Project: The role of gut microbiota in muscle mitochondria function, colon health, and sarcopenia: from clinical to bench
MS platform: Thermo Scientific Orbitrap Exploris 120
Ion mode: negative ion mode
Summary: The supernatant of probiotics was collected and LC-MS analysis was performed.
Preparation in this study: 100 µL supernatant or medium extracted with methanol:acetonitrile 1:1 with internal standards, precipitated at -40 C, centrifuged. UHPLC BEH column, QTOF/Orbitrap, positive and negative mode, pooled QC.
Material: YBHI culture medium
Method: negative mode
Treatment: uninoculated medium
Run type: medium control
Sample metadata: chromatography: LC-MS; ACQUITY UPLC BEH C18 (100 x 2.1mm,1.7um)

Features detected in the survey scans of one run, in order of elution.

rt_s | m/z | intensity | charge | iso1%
146 | 376.2 | 1.8e6 | - | -
146 | 272.2 | 1.6e6 | - | -
146 | 405.2 | 1.1e6 | 1 | 23
146 | 415.3 | 9.4e5 | - | -
146 | 320.2 | 8.0e5 | - | -
146 | 504.3 | 7.6e5 | - | -
146 | 213.1 | 5.3e5 | - | -
146 | 203.1 | 3.6e5 | - | -
146 | 225.1 | 2.7e5 | - | -
146 | 266.1 | 2.2e5 | - | -
146 | 319.2 | 2.1e5 | - | -
147 | 500.3 | 7.0e5 | - | -
147 | 473.2 | 5.5e5 | - | -
147 | 309.1 | 4.2e5 | - | -
147 | 604.3 | 4.2e5 | - | -
147 | 226.1 | 1.9e5 | - | -
147 | 637.3 | 1.6e5 | - | -
148 | 687.3 | 1.6e6 | 1 | 29
148 | 519.3 | 1.3e6 | 1 | 24
148 | 477.2 | 1.1e6 | - | -
148 | 469.2 | 7.4e5 | - | -
148 | 263.1 | 7.1e5 | - | -
148 | 304.1 | 6.2e5 | - | -
148 | 669.4 | 6.0e5 | 1 | 37
148 | 290.1 | 5.9e5 | - | -
148 | 247.1 | 5.6e5 | - | -
148 | 619.3 | 4.8e5 | - | -
148 | 774.4 | 4.5e5 | 1 | 34
148 | 677.3 | 3.9e5 | 1 | 46
148 | 566.3 | 3.5e5 | - | -
148 | 608.3 | 2.8e5 | - | -
148 | 210.1 | 2.2e5 | - | -
148 | 699.4 | 2.0e5 | - | -
148 | 717.4 | 1.5e5 | - | -
148 | 199.1 | 7.1e5 | - | -
148 | 200.1 | 2.7e5 | - | -
149 | 313.2 | 1.3e6 | - | -
149 | 170.1 | 6.2e5 | - | -
150 | 184.1 | 2.7e6 | - | -
150 | 245.1 | 1.6e6 | - | -
150 | 214.1 | 1.5e6 | - | -
150 | 371.2 | 1.4e6 | - | -
150 | 554.3 | 1.4e6 | 1 | 37
150 | 570.3 | 1.3e6 | - | -
150 | 380.2 | 1.3e6 | 1 | 39
150 | 196.1 | 1.1e6 | - | -
150 | 560.2 | 1.1e6 | 1 | 31
150 | 218.1 | 7.9e5 | - | -
150 | 772.4 | 5.1e5 | 1 | 39
150 | 585.3 | 5.0e5 | - | -
150 | 655.3 | 4.2e5 | - | -
150 | 419.2 | 4.1e5 | - | -
150 | 657.3 | 4.1e5 | - | -
150 | 148.0 | 3.7e5 | - | -
150 | 641.3 | 3.2e5 | - | -
150 | 285.2 | 3.1e5 | - | -
150 | 575.3 | 2.1e5 | - | -
150 | 509.3 | 2.0e5 | - | -
150 | 418.2 | 1.9e5 | - | -
150 | 101.0 | 2.3e6 | - | -
150 | 332.1 | 2.2e6 | - | -
150 | 174.1 | 1.2e6 | - | -
150 | 715.4 | 8.6e5 | 1 | 53
150 | 224.1 | 4.8e5 | - | -
150 | 752.4 | 2.7e5 | - | -
150 | 513.3 | 2.4e5 | - | -
151 | 611.3 | 2.0e6 | 1 | 28
151 | 274.1 | 1.9e6 | - | -
151 | 479.2 | 7.3e5 | 1 | 35
151 | 800.5 | 5.3e5 | 1 | 38
151 | 73.0 | 4.7e5 | - | -
151 | 602.3 | 2.9e5 | - | -
151 | 843.5 | 2.9e5 | - | -
151 | 958.5 | 2.5e5 | 1 | 46
151 | 446.2 | 2.0e5 | - | -
151 | 584.3 | 1.8e5 | - | -
152 | 193.1 | 3.0e6 | 1 | 9
152 | 88.0 | 2.0e6 | - | -
152 | 223.1 | 1.4e6 | - | -
152 | 767.5 | 1.4e6 | 1 | 45
152 | 726.4 | 8.2e5 | 1 | 31
152 | 461.2 | 7.3e5 | - | -
152 | 260.1 | 6.2e5 | - | -
152 | 205.1 | 5.9e5 | - | -
152 | 390.2 | 5.2e5 | - | -
152 | 351.1 | 3.2e5 | - | -
152 | 789.4 | 2.9e5 | - | -
152 | 293.2 | 2.0e5 | - | -
152 | 114.0 | 1.9e5 | - | -
152 | 781.4 | 1.8e5 | - | -
152 | 310.1 | 2.2e6 | - | -
152 | 563.3 | 1.0e6 | - | -
152 | 447.2 | 4.4e5 | - | -
152 | 257.1 | 3.7e5 | - | -
152 | 825.5 | 2.9e5 | - | -
152 | 615.4 | 2.5e5 | - | -
152 | 146.0 | 2.0e5 | - | -
152 | 675.3 | 1.9e5 | - | -
152 | 685.3 | 1.9e5 | - | -
152 | 465.2 | 1.8e5 | - | -
152 | 97.0 | 1.8e5 | - | -
152 | 784.4 | 1.5e5 | - | -
152 | 656.4 | 1.5e5 | - | -
153 | 576.3 | 1.9e6 | - | -
153 | 696.4 | 1.3e6 | 1 | 40
153 | 797.5 | 4.0e5 | 1 | 45
153 | 565.2 | 3.0e5 | - | -
153 | 95.0 | 2.6e5 | - | -
153 | 754.4 | 2.0e5 | - | -
154 | 359.1 | 8.2e5 | - | -
154 | 414.2 | 6.3e5 | - | -
154 | 425.2 | 5.7e5 | - | -
154 | 659.3 | 4.7e5 | 1 | 39
154 | 682.4 | 4.2e5 | - | -
154 | 588.3 | 3.7e5 | 1 | 37
154 | 788.4 | 3.6e5 | - | -
154 | 532.3 | 2.2e5 | - | -
154 | 568.3 | 1.7e6 | 1 | 33
154 | 336.2 | 1.4e6 | - | -
154 | 514.3 | 9.9e5 | - | -
154 | 256.1 | 5.0e5 | - | -
154 | 265.1 | 4.8e5 | - | -
154 | 492.2 | 3.5e5 | - | -
154 | 690.4 | 3.0e5 | - | -
154 | 485.3 | 1.8e5 | - | -
155 | 421.2 | 2.8e6 | 1 | 25
155 | 503.3 | 1.2e6 | - | -
155 | 269.1 | 8.0e5 | - | -
155 | 334.1 | 6.2e5 | - | -
155 | 579.3 | 3.0e5 | - | -
155 | 267.1 | 2.9e5 | - | -
155 | 478.2 | 2.8e5 | - | -
155 | 124.0 | 2.3e5 | - | -
155 | 258.1 | 2.1e5 | - | -
156 | 169.1 | 5.2e5 | - | -
156 | 300.2 | 3.0e6 | - | -
156 | 380.2 | 2.3e6 | - | -
156 | 466.2 | 2.2e6 | 1 | 20
156 | 289.1 | 2.1e6 | - | -
156 | 401.2 | 1.9e6 | - | -
156 | 423.2 | 1.7e6 | - | -
156 | 511.3 | 1.7e6 | - | -
156 | 512.3 | 1.3e6 | - | -
156 | 371.1 | 1.3e6 | - | -
156 | 571.3 | 1.2e6 | - | -
156 | 607.3 | 1.2e6 | - | -
156 | 418.2 | 1.2e6 | - | -
156 | 252.1 | 1.1e6 | - | -
156 | 572.3 | 1.1e6 | - | -
156 | 676.4 | 7.0e5 | - | -
156 | 488.2 | 5.8e5 | - | -
156 | 558.3 | 4.6e5 | - | -
156 | 125.0 | 4.4e5 | - | -
156 | 641.4 | 4.1e5 | - | -
156 | 597.3 | 3.3e5 | - | -
156 | 99.0 | 2.9e5 | - | -
156 | 671.3 | 2.8e5 | - | -
157 | 270.1 | 2.5e6 | - | -
157 | 377.2 | 2.0e6 | - | -
157 | 545.3 | 1.7e6 | - | -
157 | 482.2 | 1.7e6 | - | -
157 | 351.1 | 1.6e6 | - | -
157 | 356.1 | 1.5e6 | - | -
157 | 452.2 | 1.5e6 | - | -
157 | 455.2 | 1.4e6 | - | -
157 | 577.3 | 1.4e6 | - | -
157 | 509.2 | 1.2e6 | - | -
157 | 450.2 | 1.1e6 | - | -
157 | 378.1 | 1.1e6 | - | -
157 | 487.2 | 1.1e6 | - | -
157 | 338.2 | 1.0e6 | - | -
157 | 526.3 | 9.9e5 | 1 | 40
157 | 246.1 | 8.1e5 | - | -
157 | 594.3 | 8.0e5 | - | -
157 | 244.1 | 6.9e5 | - | -
157 | 587.3 | 5.5e5 | - | -
157 | 530.3 | 4.1e5 | - | -
157 | 522.2 | 3.5e5 | - | -
157 | 700.3 | 2.7e5 | - | -
158 | 471.2 | 3.1e6 | 1 | 27
158 | 72.0 | 2.6e6 | - | -
158 | 190.1 | 2.5e6 | - | -
158 | 469.3 | 2.4e6 | - | -
158 | 192.1 | 2.3e6 | - | -
158 | 415.2 | 2.2e6 | - | -
158 | 229.1 | 1.9e6 | - | -
158 | 307.1 | 1.7e6 | - | -
158 | 262.1 | 1.4e6 | - | -
158 | 404.2 | 1.3e6 | - | -
158 | 90.0 | 1.0e6 | - | -
158 | 103.0 | 1.0e6 | - | -
158 | 85.0 | 1.0e6 | - | -
158 | 257.1 | 7.7e5 | - | -
158 | 153.0 | 7.1e5 | - | -
158 | 230.1 | 6.6e5 | - | -
158 | 255.2 | 6.5e5 | - | -
158 | 434.2 | 5.9e5 | - | -
158 | 317.1 | 4.6e5 | - | -
158 | 290.1 | 2.2e6 | - | -
158 | 437.3 | 1.3e6 | - | -
158 | 255.1 | 1.3e6 | - | -
158 | 314.1 | 6.2e5 | - | -
158 | 634.3 | 5.2e5 | - | -
158 | 786.4 | 4.6e5 | - | -
159 | 362.1 | 2.9e6 | - | -
159 | 235.1 | 2.3e6 | - | -
159 | 600.2 | 1.5e6 | 1 | 34
159 | 279.1 | 5.0e5 | - | -
160 | 253.1 | 2.2e6 | - | -
160 | 295.1 | 1.7e6 | - | -
160 | 389.2 | 1.4e6 | - | -
160 | 159.1 | 1.3e6 | - | -
160 | 350.2 | 9.2e5 | - | -
160 | 375.2 | 2.6e6 | - | -
160 | 133.1 | 2.5e6 | - | -
160 | 158.1 | 2.3e6 | - | -
160 | 393.2 | 2.2e6 | - | -
160 | 461.2 | 1.8e6 | 1 | 37
160 | 477.3 | 1.6e6 | - | -
160 | 580.3 | 1.5e6 | - | -
160 | 500.2 | 1.2e6 | - | -
160 | 371.2 | 1.1e6 | - | -
160 | 374.1 | 9.8e5 | - | -
160 | 352.1 | 6.8e5 | - | -
160 | 508.3 | 5.7e5 | - | -
160 | 453.2 | 3.4e5 | - | -
161 | 241.1 | 2.7e6 | - | -
161 | 482.3 | 2.2e6 | - | -
161 | 468.2 | 1.4e6 | - | -
161 | 601.4 | 1.2e6 | - | -
161 | 155.1 | 1.0e6 | - | -
161 | 369.2 | 9.9e5 | - | -
161 | 597.3 | 9.2e5 | - | -
162 | 417.2 | 3.0e6 | - | -
162 | 763.5 | 1.9e6 | 1 | 43
162 | 550.3 | 1.9e6 | - | -
162 | 476.3 | 1.8e6 | - | -
162 | 157.1 | 1.6e6 | - | -
162 | 486.2 | 1.5e6 | - | -
162 | 442.2 | 1.4e6 | - | -
162 | 470.2 | 1.3e6 | - | -
162 | 263.1 | 1.2e6 | - | -
162 | 445.2 | 1.1e6 | - | -
162 | 212.1 | 1.0e6 | - | -
162 | 556.3 | 9.9e5 | - | -
162 | 520.3 | 8.4e5 | - | -
162 | 370.2 | 8.1e5 | - | -
162 | 409.2 | 7.2e5 | - | -
162 | 498.3 | 6.9e5 | - | -
162 | 438.2 | 6.9e5 | - | -
162 | 361.1 | 6.8e5 | - | -
162 | 523.2 | 6.5e5 | - | -
162 | 146.0 | 6.5e5 | - | -
162 | 542.3 | 4.2e5 | - | -
162 | 546.3 | 1.8e6 | - | -
162 | 454.3 | 1.2e6 | - | -
162 | 458.3 | 4.7e5 | - | -
162 | 76.4 | 3.3e5 | - | -
163 | 205.1 | 2.1e6 | - | -
163 | 277.1 | 1.9e6 | - | -
163 | 250.1 | 1.5e6 | - | -
163 | 399.1 | 9.8e5 | - | -
163 | 171.1 | 4.5e5 | - | -
164 | 270.1 | 2.2e6 | - | -
164 | 360.2 | 8.0e5 | - | -
164 | 134.0 | 3.7e5 | - | -
164 | 247.1 | 2.6e6 | - | -
164 | 174.1 | 8.3e5 | - | -
164 | 246.1 | 5.5e5 | - | -
164 | 699.4 | 3.0e5 | - | -
165 | 627.3 | 6.1e5 | - | -
165 | 540.3 | 5.0e5 | - | -
165 | 503.3 | 4.4e5 | - | -
166 | 320.1 | 1.0e6 | - | -
166 | 338.1 | 9.1e5 | - | -
166 | 260.1 | 9.0e5 | - | -
166 | 99.0 | 2.0e5 | - | -
166 | 129.0 | 1.9e5 | - | -
166 | 268.2 | 1.8e6 | - | -
166 | 373.2 | 1.2e6 | - | -
166 | 480.3 | 1.1e6 | 1 | 26
166 | 377.2 | 9.3e5 | - | -
166 | 233.9 | 7.8e5 | - | -
166 | 316.1 | 7.4e5 | - | -
166 | 247.2 | 7.0e5 | - | -
166 | 407.2 | 6.4e5 | - | -
166 | 113.0 | 6.3e5 | - | -
166 | 423.2 | 6.0e5 | - | -
166 | 558.3 | 2.0e5 | - | -
166 | 507.3 | 1.5e5 | - | -
167 | 389.2 | 2.2e6 | - | -
167 | 261.1 | 1.8e6 | - | -
167 | 376.2 | 1.5e6 | - | -
167 | 484.3 | 1.4e6 | 1 | 34
167 | 357.2 | 1.1e6 | - | -
167 | 476.3 | 8.9e5 | - | -
167 | 601.4 | 8.6e5 | - | -
167 | 447.2 | 8.6e5 | - | -
167 | 181.1 | 8.5e5 | - | -
167 | 400.2 | 7.9e5 | - | -
167 | 438.2 | 7.5e5 | - | -
167 | 283.2 | 7.0e5 | - | -
167 | 749.5 | 5.3e5 | - | -
167 | 491.2 | 4.7e5 | - | -
167 | 331.1 | 4.2e5 | - | -
167 | 351.2 | 3.4e5 | - | -
167 | 497.3 | 3.2e5 | - | -
167 | 787.4 | 2.1e5 | - | -
167 | 191.0 | 1.5e5 | - | -
168 | 551.3 | 1.8e6 | 1 | 35
168 | 617.3 | 1.4e6 | 1 | 38
168 | 126.0 | 1.4e6 | - | -
168 | 492.3 | 1.3e6 | - | -
168 | 292.1 | 5.7e5 | - | -
168 | 324.1 | 4.9e5 | - | -
168 | 286.1 | 4.2e5 | - | -
168 | 570.3 | 2.8e5 | - | -
168 | 82.0 | 2.7e5 | - | -
168 | 349.2 | 2.3e5 | - | -
168 | 643.3 | 2.2e5 | - | -
168 | 419.2 | 1.9e5 | - | -
168 | 502.2 | 1.9e5 | - | -
168 | 172.1 | 8.9e5 | - | -
168 | 345.1 | 7.3e5 | - | -
168 | 70.0 | 5.1e5 | - | -
168 | 304.1 | 4.5e5 | - | -
169 | 366.2 | 2.7e6 | - | -
169 | 281.1 | 2.0e6 | - | -
169 | 512.3 | 1.4e6 | - | -
169 | 301.1 | 1.3e6 | - | -
169 | 448.2 | 1.2e6 | - | -
169 | 431.2 | 1.1e6 | - | -
169 | 498.3 | 6.7e5 | - | -
169 | 290.1 | 6.5e5 | - | -
169 | 317.1 | 4.0e5 | - | -
169 | 350.1 | 3.5e5 | - | -
169 | 192.0 | 3.1e5 | - | -
170 | 277.1 | 3.2e6 | - | -
170 | 241.1 | 1.6e6 | - | -
170 | 387.2 | 1.0e6 | - | -
170 | 857.4 | 6.1e5 | - | -
170 | 724.4 | 4.8e5 | 1 | 32
170 | 744.4 | 4.2e5 | - | -
170 | 358.2 | 2.4e5 | - | -
170 | 475.2 | 3.5e5 | - | -
171 | 647.3 | 3.2e6 | - | -
171 | 564.2 | 2.7e6 | 1 | 22
171 | 72.3 | 2.7e6 | - | -
171 | 364.1 | 1.8e6 | - | -
171 | 560.3 | 1.8e6 | - | -
171 | 264.1 | 1.4e6 | - | -
171 | 979.5 | 1.3e6 | 1 | 68
171 | 536.2 | 1.1e6 | - | -
171 | 956.4 | 1.1e6 | 1 | 39
171 | 631.3 | 9.8e5 | - | -
171 | 473.2 | 9.1e5 | - | -
171 | 443.2 | 7.8e5 | - | -
171 | 72.4 | 7.5e5 | - | -
171 | 587.3 | 7.0e5 | - | -
171 | 434.2 | 6.5e5 | - | -
171 | 442.2 | 5.5e5 | - | -
171 | 712.3 | 5.3e5 | - | -
171 | 256.1 | 5.1e5 | - | -
171 | 474.3 | 5.0e5 | - | -
171 | 556.3 | 4.5e5 | - | -
171 | 671.3 | 4.3e5 | - | -
171 | 742.4 | 4.2e5 | - | -
171 | 698.3 | 4.1e5 | - | -
171 | 524.2 | 2.9e5 | - | -
171 | 175.1 | 1.8e5 | - | -
171 | 515.3 | 1.7e5 | - | -
171 | 693.4 | 1.7e5 | - | -
171 | 666.4 | 1.7e5 | - | -
172 | 455.3 | 2.6e6 | 1 | 21
172 | 413.2 | 2.1e6 | 1 | 23
172 | 389.2 | 1.9e6 | - | -
172 | 454.3 | 1.8e6 | - | -
172 | 391.1 | 1.6e6 | - | -
172 | 470.3 | 1.4e6 | - | -
172 | 111.0 | 1.3e6 | - | -
172 | 375.1 | 1.2e6 | - | -
172 | 439.2 | 1.2e6 | - | -
172 | 472.2 | 1.2e6 | - | -
172 | 590.2 | 1.1e6 | - | -
172 | 392.1 | 9.7e5 | - | -
172 | 603.3 | 9.5e5 | - | -
172 | 606.3 | 9.4e5 | - | -
172 | 347.1 | 8.3e5 | - | -
172 | 356.2 | 8.3e5 | - | -
172 | 661.3 | 8.1e5 | 1 | 31
172 | 526.3 | 8.1e5 | - | -
172 | 477.2 | 7.8e5 | - | -
172 | 74.0 | 7.2e5 | - | -
172 | 569.3 | 7.0e5 | - | -
172 | 611.0 | 4.3e5 | - | -
172 | 508.2 | 4.3e5 | - | -
172 | 519.2 | 4.2e5 | - | -
172 | 637.3 | 3.9e5 | - | -
172 | 728.4 | 3.9e5 | 1 | 53
172 | 462.2 | 3.3e5 | - | -
